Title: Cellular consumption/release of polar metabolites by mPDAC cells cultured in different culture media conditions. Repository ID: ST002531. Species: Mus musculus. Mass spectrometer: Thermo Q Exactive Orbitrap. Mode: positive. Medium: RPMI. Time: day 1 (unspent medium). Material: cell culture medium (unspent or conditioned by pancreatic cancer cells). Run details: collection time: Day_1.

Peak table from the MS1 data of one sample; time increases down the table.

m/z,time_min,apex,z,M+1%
424.003,11.69,6.4e4,-,-
275.173,11.69,6.3e4,-,-
294.447,11.69,6.2e4,-,-
250.890,11.69,5.4e4,-,-
484.833,11.69,5.4e4,-,-
216.327,11.69,5.3e4,-,-
362.173,11.69,5.1e4,-,-
184.731,11.69,4.9e4,-,-
98.833,11.69,4.8e4,-,-
256.082,11.69,4.8e4,-,-
175.144,11.69,4.6e4,-,-
165.626,11.69,4.5e4,-,-
140.156,11.71,2.9e5,-,-
134.118,11.71,2.4e5,-,-
335.157,11.71,2.3e5,-,-
301.151,11.71,1.5e5,-,-
187.120,11.71,1.3e5,-,-
548.261,11.71,9.8e4,-,-
597.102,11.71,9.1e4,-,-
349.213,11.71,8.8e4,-,-
232.648,11.71,5.2e4,-,-
317.147,11.71,5.1e4,-,-
190.958,11.71,5.1e4,-,-
275.278,11.71,5.0e4,-,-
84.543,11.71,4.9e4,-,-
245.195,11.71,4.8e4,-,-
337.206,11.73,2.0e5,-,-
415.150,11.73,1.7e5,-,-
183.171,11.73,1.4e5,-,-
520.126,11.73,1.3e5,-,-
130.098,11.73,1.2e5,-,-
638.237,11.73,1.1e5,-,-
521.114,11.73,9.5e4,-,-
599.140,11.73,7.4e4,-,-
353.167,11.73,7.3e4,-,-
182.082,11.73,6.6e4,-,-
208.128,11.73,6.2e4,-,-
680.480,11.73,5.4e4,-,-
315.159,11.73,5.4e4,-,-
340.349,11.73,5.3e4,-,-
